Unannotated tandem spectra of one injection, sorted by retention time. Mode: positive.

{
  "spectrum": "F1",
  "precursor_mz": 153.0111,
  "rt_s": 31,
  "mz_values": [78.9966, 79.0207, 90.9489, 90.9784, 97.0080, 101.0122, 104.9954, 107.0100, 108.9890, 109.0118, 110.0185, 114.0015, 118.0172, 122.9700, 123.0091, 124.9999, 132.0135, 138.9984, 140.9799, 141.0162, 141.9917, 150.9606],
  "intensity_values": [39, 10, 6, 10, 100, 22, 30, 4, 17, 7, 20, 8, 19, 9, 41, 6, 9, 15, 40, 35, 16, 5]
}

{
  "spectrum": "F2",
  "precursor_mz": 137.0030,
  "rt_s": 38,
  "mz_values": [70.9777, 71.0054, 74.0123, 77.9865, 78.9772, 79.0213, 86.0014, 86.9920, 87.9887, 95.0089, 95.0481, 95.9991, 96.0246, 97.0014, 99.0050, 100.9904, 104.0143, 107.9985, 116.0040, 120.9663, 125.0128, 127.0014],
  "intensity_values": [5, 4, 5, 21, 4, 9, 23, 92, 10, 100, 4, 84, 4, 15, 5, 9, 42, 10, 40, 8, 14, 4]
}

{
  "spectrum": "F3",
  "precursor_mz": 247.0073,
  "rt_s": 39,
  "mz_values": [90.9033, 99.0022, 108.9179, 124.9998, 125.9721, 126.9242, 127.9839, 140.9971, 143.0132, 143.9841, 153.8942, 158.9718, 159.0072, 160.0098, 161.9943, 168.9162, 168.9905, 171.9049, 186.9294, 187.0018, 189.9172, 204.9464],
  "intensity_values": [10, 4, 6, 18, 5, 5, 5, 21, 52, 48, 23, 5, 100, 5, 7, 26, 52, 32, 37, 73, 9, 7]
}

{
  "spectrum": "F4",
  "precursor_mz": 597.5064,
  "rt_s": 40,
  "mz_values": [95.0105, 136.9749, 154.9839, 170.9580, 321.9335, 444.8777, 451.4910, 472.4764, 489.4709, 507.4902, 519.4929, 519.9937, 528.4435, 528.4954, 528.7341, 528.8968, 528.9956, 529.4949, 537.5019, 545.4937, 545.9499, 565.9549],
  "intensity_values": [7, 6, 7, 13, 8, 5, 5, 5, 7, 8, 27, 6, 6, 100, 4, 5, 34, 7, 8, 9, 6, 15]
}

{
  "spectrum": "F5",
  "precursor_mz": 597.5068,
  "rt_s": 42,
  "mz_values": [136.9740, 152.9488, 154.9806, 170.9527, 266.9259, 319.9301, 321.9035, 375.0408, 451.4974, 453.9516, 499.0077, 507.5021, 519.4858, 519.9924, 528.4943, 529.0053, 529.5062, 536.4783, 537.4900, 538.0015, 545.5106, 565.9633],
  "intensity_values": [10, 6, 6, 9, 5, 5, 6, 5, 10, 8, 5, 10, 21, 8, 100, 12, 17, 10, 11, 6, 6, 7]
}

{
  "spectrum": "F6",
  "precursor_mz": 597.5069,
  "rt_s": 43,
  "mz_values": [144.0177, 154.9847, 156.9856, 170.9560, 247.9307, 256.9691, 321.9341, 338.9346, 472.4884, 498.4991, 519.4940, 519.7261, 519.9894, 528.4965, 528.9976, 529.6673, 537.5013, 545.4801, 545.9608, 565.9684, 566.9346, 576.0193],
  "intensity_values": [6, 8, 7, 23, 8, 8, 10, 8, 14, 15, 29, 9, 10, 100, 32, 11, 14, 14, 8, 13, 6, 7]
}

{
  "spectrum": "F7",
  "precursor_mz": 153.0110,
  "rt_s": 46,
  "mz_values": [78.9950, 90.9490, 90.9791, 92.0086, 92.9998, 97.0064, 101.0142, 104.9937, 108.9899, 109.0122, 110.0182, 111.0264, 114.0016, 115.0258, 118.0154, 123.0106, 126.9980, 139.0050, 140.9805, 141.0156, 141.9864, 150.9622],
  "intensity_values": [48, 5, 8, 5, 5, 100, 23, 16, 17, 19, 23, 5, 7, 5, 18, 8, 6, 7, 31, 28, 11, 8]
}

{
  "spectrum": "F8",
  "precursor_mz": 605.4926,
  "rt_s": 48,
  "mz_values": [123.9892, 137.9234, 150.9523, 152.9471, 153.9427, 155.9335, 168.9610, 170.9576, 171.9570, 173.9449, 188.9693, 247.9325, 321.9267, 489.4743, 536.4778, 545.4391, 545.4886, 545.9882, 546.4896, 565.9680, 575.4899],
  "intensity_values": [5, 10, 9, 52, 5, 21, 9, 100, 8, 6, 15, 11, 6, 6, 6, 5, 79, 19, 6, 12, 20]
}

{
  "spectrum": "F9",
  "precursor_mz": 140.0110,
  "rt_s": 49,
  "mz_values": [78.9969, 80.9923, 88.9837, 90.9852, 96.9674, 97.0066, 97.1308, 99.0022, 102.9913, 104.9713, 106.9536, 108.9897, 117.0131, 120.9922, 122.9692, 124.9616, 125.9435, 125.9746, 126.9796, 134.9630],
  "intensity_values": [30, 27, 17, 8, 8, 100, 12, 58, 12, 27, 11, 18, 15, 6, 24, 18, 10, 16, 11, 7]
}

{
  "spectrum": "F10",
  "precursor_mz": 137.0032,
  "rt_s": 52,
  "mz_values": [77.9871, 79.0001, 86.0025, 86.9921, 87.0202, 87.9289, 87.9963, 95.0091, 95.9983, 96.8547, 97.0052, 101.0583, 102.9539, 104.0146, 107.0016, 116.0050],
  "intensity_values": [17, 4, 25, 53, 5, 8, 9, 78, 100, 5, 17, 5, 7, 35, 5, 9]
}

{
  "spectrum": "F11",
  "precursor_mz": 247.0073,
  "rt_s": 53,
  "mz_values": [90.9037, 93.9863, 97.0081, 108.9143, 109.9767, 125.0017, 125.9695, 140.9970, 143.0117, 143.9825, 153.8926, 159.0075, 160.0108, 166.9991, 168.9191, 168.9927, 171.9041, 172.9023, 186.9297, 187.0013, 189.9163, 204.9389],
  "intensity_values": [20, 6, 5, 8, 7, 27, 5, 24, 51, 34, 23, 100, 5, 6, 30, 37, 42, 6, 50, 54, 12, 9]
}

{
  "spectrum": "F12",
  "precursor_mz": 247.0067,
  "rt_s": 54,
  "mz_values": [90.9036, 108.9176, 125.0027, 125.9712, 126.9237, 140.9967, 143.0126, 143.9831, 152.9893, 153.8952, 159.0073, 168.9169, 168.9918, 171.9057, 173.9008, 186.9284, 187.0025, 189.9183, 204.9372],
  "intensity_values": [15, 9, 14, 6, 8, 19, 33, 18, 5, 13, 100, 28, 30, 21, 4, 37, 41, 5, 6]
}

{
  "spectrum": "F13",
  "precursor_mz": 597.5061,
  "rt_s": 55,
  "mz_values": [152.9473, 154.9858, 170.9581, 225.0052, 247.9293, 321.9318, 442.4950, 451.9995, 453.9482, 454.9366, 498.4988, 499.1432, 507.5029, 519.4945, 519.9944, 528.4965, 529.0015, 529.4987, 537.5029, 545.4997, 545.9708, 565.9781],
  "intensity_values": [17, 18, 7, 6, 6, 5, 13, 6, 8, 6, 17, 8, 15, 44, 7, 100, 23, 14, 19, 12, 14, 9]
}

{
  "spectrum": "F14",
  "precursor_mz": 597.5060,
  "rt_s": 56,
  "mz_values": [91.0020, 116.0053, 136.9783, 152.9462, 154.9863, 172.9938, 185.9460, 246.9221, 247.9284, 321.9348, 360.9214, 404.4874, 456.9421, 498.5001, 507.5078, 519.4894, 528.5010, 528.9948, 529.4986, 537.5109, 545.9536, 565.9626],
  "intensity_values": [5, 8, 17, 16, 14, 16, 7, 6, 5, 7, 6, 13, 6, 30, 6, 20, 100, 34, 14, 18, 8, 22]
}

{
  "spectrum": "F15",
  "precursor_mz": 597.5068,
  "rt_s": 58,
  "mz_values": [136.9770, 170.9582, 247.9429, 430.8463, 451.4902, 473.5271, 498.4995, 507.5015, 507.9930, 519.4906, 519.9978, 528.4973, 528.9952, 529.5009, 537.5013, 537.9957, 545.9807, 565.9686],
  "intensity_values": [11, 15, 5, 5, 11, 5, 9, 9, 5, 18, 7, 100, 16, 9, 8, 7, 13, 18]
}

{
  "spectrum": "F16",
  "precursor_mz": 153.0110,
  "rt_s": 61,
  "mz_values": [78.9961, 79.0212, 88.9943, 90.9779, 91.9907, 97.0074, 101.0140, 104.9586, 104.9951, 106.9740, 109.0090, 110.0183, 118.0151, 122.9704, 123.0090, 124.9872, 131.0189, 138.9855, 139.0035, 140.9811, 141.0174, 141.9897],
  "intensity_values": [58, 23, 8, 13, 5, 100, 11, 8, 18, 5, 26, 22, 30, 10, 18, 8, 6, 5, 14, 19, 14, 8]
}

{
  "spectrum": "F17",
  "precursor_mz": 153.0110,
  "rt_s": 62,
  "mz_values": [78.9956, 79.0150, 86.9956, 97.0069, 100.9999, 101.0135, 101.1074, 104.9945, 108.9888, 109.0143, 110.0205, 115.0175, 122.9692, 123.0094, 127.0008, 132.0164, 138.9993, 140.9811, 141.0161, 141.9723, 141.9900, 142.9906],
  "intensity_values": [23, 9, 5, 100, 6, 9, 7, 16, 18, 7, 41, 8, 8, 18, 7, 5, 14, 40, 58, 6, 7, 7]
}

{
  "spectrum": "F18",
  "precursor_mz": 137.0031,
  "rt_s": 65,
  "mz_values": [70.9790, 76.9979, 77.9866, 86.0029, 86.0471, 86.8800, 86.9924, 90.9445, 95.0086, 95.1136, 95.9991, 96.1220, 97.0083, 100.9347, 104.0140, 107.9837, 108.0094, 109.9611, 116.0051, 125.0107, 134.9197],
  "intensity_values": [6, 11, 40, 50, 9, 11, 95, 4, 76, 4, 100, 6, 13, 4, 70, 5, 6, 4, 23, 22, 6]
}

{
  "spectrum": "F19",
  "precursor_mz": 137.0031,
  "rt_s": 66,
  "mz_values": [77.0011, 77.9877, 79.0219, 86.0036, 86.9932, 91.9863, 95.0088, 95.0645, 95.9992, 97.0053, 99.0028, 99.0310, 104.0141, 108.9853, 116.0071, 116.9744, 116.9946, 118.9475, 119.9915, 120.9601, 120.9802, 125.0107],
  "intensity_values": [19, 31, 7, 40, 100, 7, 94, 9, 99, 14, 8, 9, 44, 5, 15, 5, 7, 13, 5, 5, 5, 25]
}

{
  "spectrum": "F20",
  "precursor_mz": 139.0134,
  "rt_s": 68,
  "mz_values": [69.9985, 77.9164, 78.9965, 79.0216, 91.9895, 97.0078, 99.0024, 100.0057, 104.9586, 106.0101, 108.9901, 109.0097, 115.0191, 118.0180, 122.9686],
  "intensity_values": [5, 4, 32, 12, 4, 100, 5, 4, 11, 7, 8, 6, 4, 10, 21]
}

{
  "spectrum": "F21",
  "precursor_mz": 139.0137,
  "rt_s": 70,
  "mz_values": [78.9966, 79.0215, 86.0037, 88.9905, 90.9894, 96.0107, 97.0074, 104.0139, 115.0185, 118.0172, 120.9883, 122.9488, 122.9695, 123.9766],
  "intensity_values": [23, 13, 4, 17, 5, 5, 100, 9, 10, 10, 7, 4, 7, 7]
}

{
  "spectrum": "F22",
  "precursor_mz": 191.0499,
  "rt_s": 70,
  "mz_values": [78.9972, 79.0208, 95.0496, 97.0082, 98.9749, 101.0111, 104.9935, 109.0096, 110.0175, 116.9857, 123.0070, 130.9820, 132.0161, 140.9804, 141.0179, 141.9820, 153.0125, 157.0126, 159.0416, 161.0515, 164.9682, 179.9549],
  "intensity_values": [25, 54, 16, 100, 41, 16, 21, 26, 15, 19, 66, 15, 38, 53, 50, 17, 95, 62, 31, 25, 15, 18]
}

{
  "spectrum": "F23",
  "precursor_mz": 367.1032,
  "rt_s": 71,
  "mz_values": [79.0215, 133.0066, 135.0220, 138.9993, 145.0084, 147.0240, 149.0040, 153.0358, 157.0110, 159.0231, 175.0189, 181.0126, 187.0181, 193.0107, 205.0292, 207.0275, 209.0050, 223.0366, 235.0187, 265.0328, 283.0422, 289.0885],
  "intensity_values": [18, 49, 15, 35, 15, 29, 64, 16, 100, 45, 54, 31, 29, 70, 46, 16, 18, 22, 22, 96, 25, 34]
}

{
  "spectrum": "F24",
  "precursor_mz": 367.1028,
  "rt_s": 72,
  "mz_values": [121.0087, 133.0081, 135.0237, 139.0025, 147.0232, 149.0012, 157.0115, 159.0253, 163.0196, 169.0054, 175.0176, 177.9944, 181.0110, 187.0185, 193.0102, 205.0275, 207.0283, 223.0414, 235.0229, 265.0324, 283.0427, 287.1164],
  "intensity_values": [16, 43, 20, 15, 32, 39, 82, 15, 31, 18, 30, 22, 23, 16, 50, 68, 23, 58, 27, 100, 29, 20]
}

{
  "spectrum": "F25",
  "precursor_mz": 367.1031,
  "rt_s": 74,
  "mz_values": [133.0070, 141.0125, 145.0088, 147.0244, 149.0013, 151.0234, 157.0100, 159.0240, 163.0155, 169.0100, 175.0202, 177.0161, 181.0098, 187.0194, 193.0113, 205.0326, 207.0277, 209.0027, 223.0408, 235.0203, 265.0330, 283.0448],
  "intensity_values": [70, 14, 24, 15, 50, 17, 68, 14, 15, 22, 38, 14, 48, 32, 81, 90, 23, 22, 75, 21, 100, 28]
}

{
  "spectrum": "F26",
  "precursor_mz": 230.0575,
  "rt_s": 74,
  "mz_values": [97.0291, 98.9748, 110.9761, 116.9860, 128.9897, 134.9991, 141.0217, 147.0003, 152.9540, 152.9841, 158.9971, 159.0370, 161.0462, 170.0553, 170.9964, 177.0044, 177.0423, 182.0426, 191.0486, 201.0258, 201.0460, 219.0297],
  "intensity_values": [22, 59, 48, 23, 26, 34, 80, 29, 25, 33, 28, 67, 79, 67, 30, 26, 44, 32, 100, 22, 33, 73]
}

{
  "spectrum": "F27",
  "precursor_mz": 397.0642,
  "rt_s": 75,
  "mz_values": [130.9785, 144.9572, 150.9677, 158.9801, 162.9684, 168.9647, 176.9846, 186.9676, 198.9725, 216.9738, 229.0182, 234.0777, 234.9902, 252.9997, 283.0235, 301.0392],
  "intensity_values": [5, 7, 8, 15, 4, 5, 16, 5, 5, 12, 4, 6, 100, 21, 6, 35]
}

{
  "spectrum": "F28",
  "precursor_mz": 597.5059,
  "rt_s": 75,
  "mz_values": [85.0290, 136.9747, 154.9861, 155.0197, 176.9870, 205.0312, 234.9872, 267.9915, 472.5008, 498.5018, 507.4933, 507.5386, 519.5018, 519.9878, 520.5078, 528.4964, 529.0039, 529.5111, 545.9525, 545.9903, 565.9705, 566.9537],
  "intensity_values": [5, 6, 8, 4, 4, 5, 7, 5, 5, 5, 12, 6, 18, 7, 6, 100, 17, 6, 7, 9, 8, 5]
}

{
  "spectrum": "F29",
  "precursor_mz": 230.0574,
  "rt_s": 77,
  "mz_values": [85.0300, 95.0091, 95.0466, 96.0069, 98.9731, 110.9740, 116.9886, 128.9864, 130.9200, 134.9952, 141.0241, 159.0341, 161.0464, 162.0484, 170.9608, 176.9906, 177.0434, 187.0131, 191.0534, 194.9985, 219.0333, 220.0280],
  "intensity_values": [19, 12, 12, 13, 100, 42, 30, 35, 14, 14, 20, 48, 91, 12, 14, 33, 26, 12, 19, 30, 13, 22]
}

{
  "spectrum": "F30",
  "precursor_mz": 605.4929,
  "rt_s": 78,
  "mz_values": [137.9247, 150.9505, 152.9473, 154.9395, 155.9320, 168.9611, 170.9570, 171.9613, 173.9436, 188.9681, 247.9319, 341.0540, 453.9503, 489.4766, 527.4779, 536.4860, 545.4913, 545.9874, 546.4990, 565.9768, 566.4905, 575.4941],
  "intensity_values": [10, 5, 58, 6, 10, 5, 100, 9, 9, 33, 10, 6, 5, 8, 5, 15, 93, 26, 12, 8, 8, 14]
}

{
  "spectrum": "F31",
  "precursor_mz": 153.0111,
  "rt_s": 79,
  "mz_values": [78.9966, 79.0206, 90.9470, 90.9822, 97.0071, 101.0144, 101.0803, 104.9934, 106.9714, 107.9820, 108.9913, 109.0092, 110.0197, 122.9697, 123.0052, 132.0134, 137.9233, 139.0026, 140.9805, 141.0164, 142.9951, 150.9671],
  "intensity_values": [34, 11, 8, 11, 100, 25, 7, 8, 8, 7, 15, 12, 30, 9, 13, 6, 8, 15, 22, 46, 11, 7]
}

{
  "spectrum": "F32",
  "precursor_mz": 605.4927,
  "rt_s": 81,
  "mz_values": [123.9902, 137.9226, 152.9471, 155.9328, 170.9579, 171.9678, 173.9439, 188.9690, 247.9312, 248.9200, 321.0868, 321.9349, 489.4753, 536.4886, 544.4837, 545.4906, 545.9803, 546.4717, 565.9639, 566.9387, 575.4919, 576.4994],
  "intensity_values": [4, 8, 35, 7, 100, 6, 10, 8, 10, 4, 7, 7, 4, 6, 7, 60, 16, 4, 9, 5, 7, 5]
}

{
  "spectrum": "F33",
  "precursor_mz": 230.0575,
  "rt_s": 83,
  "mz_values": [74.9298, 97.0294, 98.9747, 112.0217, 116.9839, 123.0120, 134.9917, 141.0226, 146.9978, 152.9904, 159.0057, 159.0315, 161.0112, 161.0470, 170.0507, 170.9990, 177.0071, 177.0446, 191.0482, 201.0058, 201.0292, 219.0290],
  "intensity_values": [62, 19, 90, 20, 34, 19, 38, 49, 24, 27, 26, 64, 20, 99, 41, 36, 30, 44, 100, 19, 24, 56]
}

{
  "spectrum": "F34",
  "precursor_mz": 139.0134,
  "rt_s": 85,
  "mz_values": [78.9964, 79.0226, 81.0000, 87.9971, 88.9938, 93.9831, 95.9995, 97.0070, 105.0152, 106.9648, 108.9907, 109.0104, 109.9957, 118.0186, 122.9750, 123.9804],
  "intensity_values": [52, 9, 6, 7, 15, 7, 10, 100, 8, 5, 24, 9, 5, 15, 21, 19]
}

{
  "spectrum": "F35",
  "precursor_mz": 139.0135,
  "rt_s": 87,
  "mz_values": [78.9967, 86.9910, 87.9590, 88.9904, 90.9782, 95.0075, 96.9757, 97.0075, 100.9967, 104.9631, 105.9660, 109.0117, 116.0064, 118.0131, 120.9513, 123.9819, 125.9553],
  "intensity_values": [48, 10, 6, 21, 7, 12, 5, 100, 6, 7, 4, 6, 6, 5, 5, 9, 5]
}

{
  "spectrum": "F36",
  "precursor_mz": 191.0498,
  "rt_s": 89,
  "mz_values": [72.9394, 78.9844, 90.9809, 97.0060, 97.0264, 98.9778, 101.0141, 114.0013, 116.9899, 123.0089, 127.0069, 132.0133, 134.9969, 139.0031, 140.0156, 140.9799, 141.0163, 147.0009, 153.0076, 154.1828, 157.0090, 185.0039],
  "intensity_values": [14, 12, 20, 26, 16, 19, 17, 14, 18, 99, 18, 12, 36, 23, 14, 24, 100, 19, 21, 16, 22, 45]
}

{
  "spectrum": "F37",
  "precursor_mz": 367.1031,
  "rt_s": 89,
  "mz_values": [133.0070, 138.9991, 147.0225, 149.0022, 157.0096, 159.0261, 163.0206, 175.0162, 177.0323, 181.0078, 185.8996, 187.0210, 191.0668, 193.0111, 207.0288, 223.0379, 234.9923, 235.0293, 265.0344, 283.0441, 289.0938, 289.1232],
  "intensity_values": [51, 24, 21, 31, 81, 37, 38, 40, 19, 27, 17, 36, 17, 82, 18, 57, 17, 18, 100, 20, 41, 40]
}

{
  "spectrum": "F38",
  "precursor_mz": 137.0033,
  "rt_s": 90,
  "mz_values": [76.9973, 77.9876, 86.0009, 86.9923, 87.9266, 87.9958, 90.9507, 92.0562, 94.0186, 95.0095, 96.0006, 97.0069, 98.9930, 99.0062, 100.9385, 101.1371, 104.0132, 106.9974, 116.0049, 118.9496],
  "intensity_values": [18, 49, 38, 100, 11, 5, 6, 11, 4, 70, 65, 6, 12, 12, 10, 5, 49, 8, 22, 5]
}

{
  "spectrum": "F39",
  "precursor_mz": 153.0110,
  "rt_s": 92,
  "mz_values": [78.9969, 88.9891, 96.9871, 97.0076, 100.0074, 101.0112, 104.9980, 105.9258, 106.9673, 108.9878, 109.0084, 110.0174, 118.0149, 122.9688, 123.0084, 139.0025, 140.9781, 141.0165, 141.9865, 142.9928],
  "intensity_values": [30, 4, 9, 100, 5, 14, 14, 7, 6, 9, 13, 13, 15, 21, 25, 11, 20, 24, 13, 6]
}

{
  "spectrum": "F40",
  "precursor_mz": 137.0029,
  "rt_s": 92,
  "mz_values": [76.9989, 77.9879, 78.0138, 86.0067, 86.9930, 87.0421, 87.9079, 88.9431, 89.0660, 90.0015, 91.0969, 92.9983, 95.0075, 95.9975, 97.0070, 98.9836, 100.9810, 104.0139, 107.9975, 109.9883, 116.0077, 116.9948],
  "intensity_values": [5, 17, 6, 5, 26, 5, 5, 7, 9, 7, 7, 5, 84, 82, 19, 9, 6, 100, 7, 7, 10, 13]
}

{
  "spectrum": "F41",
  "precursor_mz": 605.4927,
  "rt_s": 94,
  "mz_values": [150.9505, 152.9479, 155.9331, 168.9622, 170.9578, 188.9702, 222.9745, 226.9651, 234.9903, 244.9723, 247.9335, 268.9730, 286.9693, 294.9951, 304.9790, 315.1046, 371.0061, 449.0226, 450.0273, 467.0279, 545.4911, 575.4907],
  "intensity_values": [22, 62, 12, 19, 88, 27, 19, 14, 15, 15, 17, 13, 53, 68, 13, 76, 38, 82, 20, 25, 100, 31]
}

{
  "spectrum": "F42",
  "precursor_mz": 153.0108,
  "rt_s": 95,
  "mz_values": [78.9973, 79.0203, 87.9060, 97.0079, 101.0159, 104.9584, 104.9960, 108.9594, 108.9887, 109.0119, 110.0169, 114.0065, 114.9924, 118.0175, 122.9661, 123.0086, 125.0013, 139.0032, 140.9789, 141.0157, 141.9884, 142.9932],
  "intensity_values": [32, 21, 8, 100, 13, 5, 24, 8, 9, 12, 18, 5, 7, 9, 5, 44, 5, 14, 28, 29, 26, 11]
}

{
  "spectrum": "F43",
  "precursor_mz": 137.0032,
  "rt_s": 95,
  "mz_values": [70.9575, 71.0056, 76.9968, 77.9875, 78.9942, 80.0128, 86.0033, 86.9926, 87.9287, 87.9989, 95.0097, 95.9986, 97.0047, 104.0139, 105.0032, 106.9988, 107.9910, 108.0105, 116.0088, 117.0034, 118.9443, 125.0146],
  "intensity_values": [5, 6, 8, 24, 7, 9, 42, 80, 6, 12, 100, 42, 14, 24, 6, 11, 6, 6, 14, 5, 4, 5]
}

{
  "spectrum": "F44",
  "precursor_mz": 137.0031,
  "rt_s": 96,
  "mz_values": [78.9924, 86.0043, 86.9921, 88.0010, 95.0085, 95.9980, 97.0053, 104.0140, 108.0139, 116.0033, 125.0121],
  "intensity_values": [4, 48, 36, 8, 100, 87, 8, 28, 9, 16, 19]
}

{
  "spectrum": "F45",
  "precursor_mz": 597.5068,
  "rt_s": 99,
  "mz_values": [136.9797, 152.9466, 154.9847, 170.9613, 172.9964, 247.9350, 451.4933, 498.4959, 507.4833, 519.4900, 519.7014, 519.9896, 528.4968, 529.0021, 529.4940, 537.4053, 537.5029, 565.9565, 566.9474],
  "intensity_values": [5, 4, 6, 4, 9, 4, 10, 6, 7, 31, 7, 7, 100, 15, 6, 5, 19, 5, 9]
}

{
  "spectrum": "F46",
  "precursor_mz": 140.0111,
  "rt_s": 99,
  "mz_values": [78.9977, 79.0241, 80.9820, 80.9956, 88.9916, 90.9906, 97.0074, 99.0033, 101.9939, 104.9574, 105.9588, 106.0332, 108.9643, 115.0181, 117.0138, 118.9921, 122.9593],
  "intensity_values": [38, 8, 6, 11, 5, 5, 100, 46, 5, 7, 4, 5, 8, 6, 4, 10, 4]
}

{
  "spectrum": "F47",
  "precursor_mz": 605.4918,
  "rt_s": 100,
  "mz_values": [137.9214, 150.9508, 152.9481, 153.9466, 155.9347, 168.9630, 170.9574, 171.9575, 173.9468, 188.9680, 245.9350, 247.9333, 321.9311, 433.9433, 536.4824, 545.4877, 545.9914, 546.4926, 565.9688, 566.4910, 575.4907, 575.9965],
  "intensity_values": [8, 8, 51, 6, 23, 6, 92, 6, 6, 20, 7, 8, 10, 6, 5, 100, 25, 8, 5, 5, 15, 6]
}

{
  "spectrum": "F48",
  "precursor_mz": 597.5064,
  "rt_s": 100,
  "mz_values": [120.9424, 136.9721, 154.9824, 170.9608, 248.9207, 342.9089, 372.9480, 433.9471, 451.4983, 451.9954, 453.9478, 472.4875, 507.5080, 519.4973, 519.9951, 528.4962, 529.0075, 537.5049, 540.0063, 545.4828, 545.9662, 565.9618],
  "intensity_values": [5, 4, 13, 19, 9, 5, 5, 6, 8, 6, 11, 11, 11, 27, 13, 100, 27, 14, 5, 7, 7, 16]
}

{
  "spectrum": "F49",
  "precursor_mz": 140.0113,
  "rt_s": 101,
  "mz_values": [78.9779, 78.9970, 79.0217, 80.9921, 88.9907, 97.0053, 99.0040, 101.9770, 101.9932, 104.9593, 105.9675, 115.0160, 118.0175, 120.9847, 122.9673, 124.9636, 125.0314, 125.9715, 127.0006, 131.9990],
  "intensity_values": [8, 46, 6, 17, 14, 100, 89, 11, 12, 18, 11, 4, 7, 10, 10, 15, 9, 19, 10, 7]
}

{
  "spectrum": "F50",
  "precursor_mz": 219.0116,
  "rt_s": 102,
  "mz_values": [105.0489, 125.9687, 140.9968, 143.9833, 158.9405, 159.0064, 178.9477, 182.0079, 201.0006, 219.0103],
  "intensity_values": [5, 8, 13, 15, 4, 100, 5, 4, 6, 12]
}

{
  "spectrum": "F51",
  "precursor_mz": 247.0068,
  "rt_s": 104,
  "mz_values": [90.9025, 108.9121, 109.9782, 125.0002, 125.9739, 126.9208, 140.9961, 142.0002, 143.0115, 143.9834, 153.8941, 153.9711, 159.0074, 168.9160, 168.9918, 171.9056, 171.9780, 186.9285, 187.0026, 189.9187],
  "intensity_values": [24, 11, 9, 7, 4, 6, 12, 4, 42, 30, 15, 5, 100, 15, 29, 44, 5, 33, 69, 10]
}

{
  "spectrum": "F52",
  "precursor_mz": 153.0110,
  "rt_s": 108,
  "mz_values": [78.9963, 79.0203, 88.9928, 90.9461, 90.9832, 97.0064, 101.0132, 104.9594, 104.9922, 108.9891, 109.0124, 110.0202, 115.0181, 118.0152, 122.9649, 123.0082, 127.9740, 139.0010, 140.9803, 141.0169, 142.9980, 150.9620],
  "intensity_values": [84, 10, 33, 7, 10, 100, 11, 7, 9, 18, 13, 9, 9, 5, 11, 19, 10, 10, 54, 27, 21, 10]
}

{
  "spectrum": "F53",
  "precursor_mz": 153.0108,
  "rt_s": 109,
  "mz_values": [78.9962, 79.0227, 88.9866, 90.9789, 92.0080, 97.0068, 99.0118, 101.0135, 104.9938, 109.0108, 110.0186, 118.0112, 118.9851, 120.9901, 122.9684, 123.0090, 125.0056, 132.0143, 139.0004, 140.9794, 141.0165, 141.9905],
  "intensity_values": [44, 9, 8, 10, 11, 100, 7, 19, 16, 24, 34, 7, 5, 8, 5, 32, 8, 20, 7, 16, 34, 7]
}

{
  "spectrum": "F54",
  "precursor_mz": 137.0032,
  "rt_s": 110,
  "mz_values": [77.9883, 86.0052, 86.9925, 95.0092, 95.9986, 97.0012, 102.9507, 104.0137, 105.0037, 107.9881, 108.0107, 116.0050],
  "intensity_values": [31, 21, 48, 100, 87, 10, 8, 59, 5, 5, 6, 11]
}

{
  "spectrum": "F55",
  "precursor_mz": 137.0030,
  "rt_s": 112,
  "mz_values": [71.0051, 76.9968, 77.9870, 86.0017, 86.0458, 86.9924, 87.9288, 87.9988, 95.0078, 95.9979, 97.0060, 101.9974, 102.9508, 104.0147, 105.0096, 105.9641, 108.9931, 116.0055, 125.0113, 129.0101],
  "intensity_values": [6, 14, 18, 21, 4, 100, 8, 26, 84, 93, 4, 4, 7, 88, 5, 4, 5, 22, 20, 5]
}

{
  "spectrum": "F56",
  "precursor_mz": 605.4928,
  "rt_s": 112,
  "mz_values": [137.9234, 150.9538, 152.9477, 155.9355, 156.9390, 168.9611, 170.9574, 173.9444, 188.9709, 246.9195, 247.9335, 321.9337, 341.9408, 489.4841, 536.4897, 544.4885, 545.4896, 545.9861, 565.9670, 566.4872, 575.4951, 576.9938],
  "intensity_values": [5, 7, 44, 15, 5, 6, 100, 11, 13, 7, 17, 13, 5, 5, 12, 8, 85, 13, 11, 8, 13, 5]
}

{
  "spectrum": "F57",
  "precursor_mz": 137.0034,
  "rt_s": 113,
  "mz_values": [70.9779, 74.0489, 76.9981, 77.9872, 80.0126, 86.0026, 86.9933, 87.9305, 88.0132, 95.0088, 95.9987, 97.0045, 102.9585, 104.0128, 105.0038, 105.9732, 116.0083, 120.9526, 125.0099],
  "intensity_values": [5, 5, 7, 22, 5, 30, 100, 6, 4, 93, 94, 22, 5, 47, 7, 5, 10, 5, 7]
}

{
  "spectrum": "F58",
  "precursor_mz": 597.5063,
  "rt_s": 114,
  "mz_values": [95.0079, 136.9732, 154.9843, 170.9567, 299.9231, 321.9266, 337.9571, 433.9301, 442.4853, 451.4943, 498.4599, 498.5020, 507.5071, 508.0054, 508.5085, 519.4871, 519.9825, 528.4437, 528.4979, 528.9978, 529.4891, 537.4979],
  "intensity_values": [6, 8, 8, 9, 8, 6, 6, 5, 6, 7, 5, 9, 19, 6, 6, 22, 8, 6, 100, 34, 8, 14]
}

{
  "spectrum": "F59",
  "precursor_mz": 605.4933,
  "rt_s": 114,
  "mz_values": [135.9299, 137.9248, 152.9475, 153.9521, 155.9343, 168.9625, 170.9582, 172.9534, 173.9438, 188.9685, 246.9295, 247.9314, 259.9397, 453.9519, 489.4813, 536.4740, 545.4899, 545.9958, 546.4832, 565.9628, 566.4926, 575.4951],
  "intensity_values": [6, 17, 60, 5, 22, 9, 100, 7, 9, 6, 5, 9, 6, 8, 9, 9, 95, 17, 5, 9, 14, 34]
}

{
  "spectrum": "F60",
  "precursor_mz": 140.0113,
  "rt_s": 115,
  "mz_values": [78.9627, 78.9888, 80.9929, 90.9673, 90.9810, 92.9898, 95.9791, 96.9676, 97.0083, 98.0099, 99.0028, 105.0129, 106.9640, 108.9964, 111.9551, 116.9976, 118.9948, 122.9683, 124.9677, 125.9687],
  "intensity_values": [14, 18, 4, 6, 8, 6, 6, 4, 100, 10, 66, 6, 10, 7, 5, 5, 15, 7, 17, 10]
}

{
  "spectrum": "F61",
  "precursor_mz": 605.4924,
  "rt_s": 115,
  "mz_values": [95.0101, 137.9241, 152.9469, 155.9342, 168.9624, 170.9275, 170.9581, 171.9551, 173.9449, 188.9694, 433.9428, 489.4759, 536.4835, 545.4897, 545.9331, 545.9950, 546.4872, 565.9641, 566.4852, 575.4897],
  "intensity_values": [5, 6, 29, 13, 7, 4, 100, 5, 13, 15, 5, 5, 8, 60, 4, 13, 5, 11, 7, 13]
}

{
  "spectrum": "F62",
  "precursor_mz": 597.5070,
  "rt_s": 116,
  "mz_values": [136.9760, 154.9844, 186.9906, 247.9296, 256.0504, 395.4820, 442.9866, 451.4960, 472.4943, 498.5011, 507.4705, 507.5066, 519.4930, 519.9959, 528.4982, 529.0056, 529.5000, 537.5054, 565.9712],
  "intensity_values": [13, 13, 6, 4, 4, 6, 4, 8, 8, 9, 5, 5, 21, 7, 100, 12, 14, 9, 11]
}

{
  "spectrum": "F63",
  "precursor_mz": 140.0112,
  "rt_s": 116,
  "mz_values": [78.9950, 80.9918, 88.9924, 92.9785, 95.0075, 97.0078, 99.0057, 104.9575, 106.9523, 107.9630, 108.9670, 110.0096, 110.9988, 115.0158, 118.0138, 118.9936, 120.0241, 122.0167, 124.9667, 125.9722, 131.9930, 137.9514],
  "intensity_values": [22, 12, 26, 12, 8, 100, 6, 6, 5, 5, 9, 9, 12, 5, 5, 26, 4, 8, 26, 15, 8, 8]
}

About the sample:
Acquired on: Maxis II HD Bruker q-TOF
Run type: standard
Title: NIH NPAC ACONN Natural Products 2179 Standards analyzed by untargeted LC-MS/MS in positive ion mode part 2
